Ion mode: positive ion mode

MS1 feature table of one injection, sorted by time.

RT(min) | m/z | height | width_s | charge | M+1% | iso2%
16.74 | 720.734 | 5.3e1 | 5 | - | - | -
16.74 | 349.296 | 4.1e1 | 8 | - | - | -
16.75 | 670.603 | 2.0e2 | 4 | - | - | -
16.75 | 638.657 | 1.8e2 | 11 | - | - | -
16.75 | 468.454 | 1.8e2 | 8 | - | - | -
16.75 | 599.530 | 1.6e2 | 4 | - | - | -
16.75 | 413.279 | 1.5e2 | 16 | - | - | -
16.75 | 745.587 | 7.9e1 | 11 | - | - | -
16.75 | 749.540 | 6.3e1 | 10 | - | - | -
16.75 | 920.734 | 6.0e1 | 4 | - | - | -
16.76 | 441.383 | 1.6e2 | 6 | - | - | -
16.76 | 696.628 | 1.3e2 | 7 | - | - | -
16.76 | 692.697 | 1.2e2 | 12 | 1 | 47 | -
16.76 | 456.448 | 1.1e2 | 8 | - | - | -
16.76 | 790.610 | 7.6e1 | 3 | - | - | -
16.76 | 706.716 | 7.5e1 | 3 | - | - | -
16.76 | 406.346 | 7.2e1 | 4 | - | - | -
16.76 | 533.367 | 6.5e1 | 5 | - | - | -
16.76 | 703.689 | 6.2e1 | 14 | - | - | -
16.76 | 384.358 | 6.1e1 | 9 | - | - | -
16.76 | 217.113 | 5.4e1 | 5 | - | - | -
16.77 | 533.478 | 2.0e2 | 5 | - | - | -
16.77 | 597.612 | 1.3e2 | 17 | - | - | -
16.77 | 472.390 | 9.2e1 | 7 | - | - | -
16.77 | 747.578 | 7.7e1 | 9 | - | - | -
16.77 | 528.558 | 7.5e1 | 7 | - | - | -
16.77 | 786.614 | 4.9e1 | 7 | - | - | -
16.77 | 681.700 | 4.6e1 | 3 | - | - | -
16.78 | 603.561 | 1.7e2 | 7 | - | - | -
16.78 | 541.442 | 1.2e2 | 14 | - | - | -
16.78 | 470.467 | 1.2e2 | 7 | - | - | -
16.78 | 500.416 | 1.1e2 | 11 | - | - | -
16.78 | 716.558 | 1.0e2 | 14 | - | - | -
16.78 | 717.563 | 8.4e1 | 15 | - | - | -
16.78 | 689.678 | 8.1e1 | 20 | - | - | -
16.78 | 442.441 | 7.9e1 | 6 | - | - | -
16.78 | 832.648 | 5.3e1 | 7 | - | - | -
16.78 | 291.258 | 4.7e1 | 4 | - | - | -
16.78 | 833.629 | 4.6e1 | 5 | - | - | -
16.79 | 635.623 | 1.9e2 | 49 | - | - | -
16.79 | 449.383 | 1.8e2 | 11 | - | - | -
16.79 | 555.462 | 1.4e2 | 17 | - | - | -
16.79 | 411.368 | 1.2e2 | 7 | - | - | -
16.79 | 427.395 | 8.0e1 | 7 | - | - | -
16.79 | 389.291 | 7.0e1 | 18 | - | - | -
16.79 | 770.625 | 5.5e1 | 5 | - | - | -
16.79 | 731.586 | 5.4e1 | 6 | - | - | -
16.79 | 659.577 | 2.0e2 | 5 | - | - | -
16.79 | 505.453 | 1.8e2 | 8 | - | - | -
16.79 | 443.345 | 1.1e2 | 11 | - | - | -
16.79 | 716.708 | 8.4e1 | 6 | - | - | -
16.79 | 584.616 | 8.3e1 | 10 | - | - | -
16.80 | 699.607 | 1.3e2 | 3 | - | - | -
16.80 | 700.668 | 1.1e2 | 10 | - | - | -
16.80 | 540.440 | 1.1e2 | 3 | - | - | -
16.80 | 639.664 | 1.1e2 | 15 | - | - | -
16.80 | 673.633 | 1.1e2 | 9 | - | - | -
16.80 | 740.645 | 1.0e2 | 13 | - | - | -
16.80 | 419.334 | 9.0e1 | 6 | - | - | -
16.80 | 714.678 | 8.7e1 | 6 | 1 | 48 | -
16.80 | 852.248 | 7.7e1 | 4 | - | - | -
16.80 | 752.649 | 7.5e1 | 4 | - | - | -
16.80 | 444.354 | 7.2e1 | 6 | - | - | -
16.80 | 672.529 | 7.0e1 | 6 | - | - | -
16.80 | 667.686 | 6.2e1 | 3 | - | - | -
16.80 | 704.539 | 6.2e1 | 4 | - | - | -
16.80 | 731.567 | 5.8e1 | 8 | - | - | -
16.80 | 103.961 | 5.4e1 | 7 | - | - | -
16.80 | 370.338 | 5.3e1 | 3 | - | - | -
16.81 | 598.540 | 1.9e2 | 6 | - | - | -
16.81 | 613.523 | 1.7e2 | 6 | - | - | -
16.81 | 668.613 | 1.6e2 | 5 | - | - | -
16.81 | 645.612 | 1.3e2 | 4 | - | - | -
16.81 | 641.544 | 1.3e2 | 2 | - | - | -
16.81 | 655.561 | 1.3e2 | 5 | - | - | -
16.81 | 685.610 | 1.3e2 | 4 | - | - | -
16.81 | 680.691 | 1.1e2 | 10 | - | - | -
16.81 | 408.363 | 1.1e2 | 17 | - | - | -
16.81 | 497.391 | 1.1e2 | 6 | - | - | -
16.81 | 377.298 | 8.6e1 | 4 | - | - | -
16.81 | 500.514 | 8.4e1 | 6 | - | - | -
16.81 | 528.548 | 7.6e1 | 7 | - | - | -
16.81 | 431.340 | 6.9e1 | 7 | - | - | -
16.81 | 352.308 | 6.0e1 | 12 | - | - | -
16.81 | 557.595 | 4.4e1 | 7 | - | - | -
16.82 | 393.320 | 1.7e2 | 13 | - | - | -
16.82 | 369.324 | 1.0e2 | 13 | - | - | -
16.82 | 511.401 | 8.0e1 | 14 | - | - | -
16.82 | 681.567 | 7.9e1 | 7 | - | - | -
16.83 | 625.649 | 9.6e1 | 6 | - | - | -
16.83 | 495.356 | 9.5e1 | 5 | - | - | -
16.83 | 470.377 | 7.1e1 | 6 | - | - | -
16.84 | 505.445 | 2.0e2 | 12 | - | - | -
16.84 | 672.642 | 1.8e2 | 5 | - | - | -
16.84 | 582.489 | 1.2e2 | 8 | - | - | -
16.84 | 702.690 | 1.1e2 | 7 | - | - | -
16.84 | 497.383 | 1.1e2 | 10 | - | - | -
16.84 | 746.577 | 1.1e2 | 16 | - | - | -
16.84 | 542.565 | 9.6e1 | 13 | - | - | -
16.84 | 730.702 | 6.9e1 | 5 | - | - | -
16.84 | 404.324 | 6.8e1 | 8 | - | - | -
16.84 | 645.500 | 6.4e1 | 10 | - | - | -
16.84 | 217.111 | 4.7e1 | 6 | - | - | -
16.84 | 527.437 | 1.6e2 | 25 | - | - | -
16.84 | 453.423 | 1.3e2 | 5 | - | - | -
16.84 | 610.517 | 1.2e2 | 8 | - | - | -
16.84 | 570.600 | 1.0e2 | 10 | - | - | -
16.84 | 412.389 | 1.0e2 | 10 | - | - | -
16.84 | 744.592 | 9.5e1 | 6 | - | - | -
16.84 | 429.325 | 9.2e1 | 27 | - | - | -
16.84 | 519.146 | 7.2e1 | 3 | - | - | -
16.84 | 772.610 | 5.6e1 | 7 | - | - | -
16.85 | 640.561 | 2.0e2 | 6 | - | - | -
16.85 | 571.479 | 1.9e2 | 4 | - | - | -
16.85 | 541.452 | 1.4e2 | 3 | - | - | -
16.85 | 726.631 | 1.3e2 | 3 | - | - | -
16.85 | 659.526 | 1.2e2 | 5 | - | - | -
16.85 | 446.371 | 1.2e2 | 10 | - | - | -
16.85 | 639.536 | 1.1e2 | 4 | - | - | -
16.85 | 433.356 | 1.0e2 | 13 | - | - | -
16.85 | 728.581 | 8.5e1 | 3 | - | - | -
16.85 | 711.588 | 8.4e1 | 3 | - | - | -
16.85 | 790.612 | 8.1e1 | 9 | - | - | -
16.85 | 550.191 | 7.1e1 | 5 | - | - | -
16.85 | 486.502 | 6.9e1 | 8 | - | - | -
16.85 | 428.418 | 6.6e1 | 6 | - | - | -
16.85 | 834.632 | 5.2e1 | 5 | - | - | -
16.85 | 313.244 | 4.5e1 | 3 | - | - | -
16.86 | 499.404 | 1.5e2 | 42 | - | - | -
16.86 | 515.426 | 1.4e2 | 8 | - | - | -
16.86 | 697.590 | 1.0e2 | 3 | - | - | -
16.86 | 397.346 | 9.9e1 | 7 | - | - | -
16.86 | 513.528 | 9.3e1 | 8 | - | - | -
16.86 | 499.514 | 8.3e1 | 10 | - | - | -
16.86 | 705.535 | 8.2e1 | 3 | - | - | -
16.86 | 738.650 | 7.9e1 | 5 | - | - | -
16.86 | 432.360 | 6.5e1 | 4 | - | - | -
16.86 | 345.250 | 4.7e1 | 4 | - | - | -
16.87 | 468.450 | 2.0e2 | 10 | - | - | -
16.87 | 598.523 | 2.0e2 | 7 | - | - | -
16.87 | 700.563 | 1.3e2 | 9 | - | - | -
16.87 | 460.389 | 1.3e2 | 15 | - | - | -
16.87 | 661.643 | 1.2e2 | 13 | - | - | -
16.87 | 415.307 | 1.1e2 | 17 | - | - | -
16.87 | 457.363 | 9.4e1 | 8 | - | - | -
16.87 | 665.676 | 9.2e1 | 13 | - | - | -
16.87 | 500.525 | 7.0e1 | 9 | - | - | -
16.88 | 395.344 | 1.1e2 | 6 | - | - | -
16.88 | 695.578 | 9.3e1 | 7 | - | - | -
16.88 | 377.305 | 9.0e1 | 2 | - | - | -
16.88 | 427.397 | 8.9e1 | 4 | - | - | -
16.88 | 581.469 | 8.9e1 | 3 | - | - | -
16.88 | 725.632 | 7.8e1 | 7 | - | - | -
16.88 | 761.589 | 5.6e1 | 6 | - | - | -
16.89 | 556.467 | 2.0e2 | 5 | - | - | -
16.89 | 527.424 | 1.4e2 | 5 | - | - | -
16.89 | 422.376 | 1.2e2 | 14 | - | - | -
16.89 | 583.488 | 1.1e2 | 5 | - | - | -
16.89 | 413.389 | 5.9e1 | 5 | - | - | -
16.89 | 418.340 | 5.7e1 | 4 | - | - | -
16.90 | 666.692 | 1.2e2 | 7 | - | - | -
16.90 | 706.711 | 8.6e1 | 8 | - | - | -
16.90 | 736.641 | 6.8e1 | 4 | - | - | -
16.90 | 720.730 | 6.0e1 | 9 | - | - | -
16.90 | 730.722 | 5.5e1 | 7 | - | - | -
16.90 | 378.320 | 4.8e1 | 4 | - | - | -
16.90 | 626.557 | 1.9e2 | 8 | - | - | -
16.90 | 498.404 | 1.6e2 | 8 | - | - | -
16.90 | 682.612 | 1.4e2 | 12 | - | - | -
16.90 | 514.436 | 1.3e2 | 12 | - | - | -
16.90 | 687.621 | 1.3e2 | 3 | - | - | -
16.90 | 702.544 | 1.2e2 | 9 | - | - | -
16.90 | 483.386 | 1.1e2 | 5 | - | - | -
16.90 | 705.708 | 6.8e1 | 6 | - | - | -
16.91 | 619.597 | 1.9e2 | 3 | - | - | -
16.91 | 668.612 | 1.5e2 | 5 | - | - | -
16.91 | 470.465 | 1.5e2 | 4 | - | - | -
16.91 | 541.438 | 1.2e2 | 2 | - | - | -
16.91 | 615.483 | 1.1e2 | 4 | - | - | -
16.91 | 432.367 | 5.5e1 | 3 | - | - | -
16.92 | 658.627 | 1.9e2 | 24 | - | - | -
16.92 | 631.591 | 1.6e2 | 7 | - | - | -
16.92 | 690.680 | 1.4e2 | 50 | - | - | -
16.92 | 675.649 | 1.2e2 | 7 | - | - | -
16.92 | 421.361 | 9.7e1 | 4 | - | - | -
16.92 | 713.632 | 9.3e1 | 7 | - | - | -
16.92 | 567.459 | 8.9e1 | 13 | - | - | -
16.93 | 672.634 | 1.9e2 | 13 | - | - | -
16.93 | 497.490 | 1.6e2 | 10 | - | - | -
16.93 | 426.404 | 1.3e2 | 10 | - | - | -
16.93 | 472.385 | 1.0e2 | 7 | - | - | -
16.93 | 469.366 | 8.3e1 | 3 | - | - | -
16.93 | 598.632 | 7.8e1 | 9 | - | - | -
16.94 | 541.446 | 1.1e2 | 3 | - | - | -
16.94 | 679.681 | 9.3e1 | 7 | - | - | -
16.94 | 789.465 | 8.6e1 | 4 | - | - | -
16.94 | 533.368 | 5.8e1 | 4 | - | - | -
16.94 | 691.534 | 5.7e1 | 5 | - | - | -
16.94 | 349.296 | 4.6e1 | 4 | - | - | -
16.95 | 769.487 | 1.4e2 | 3 | - | - | -
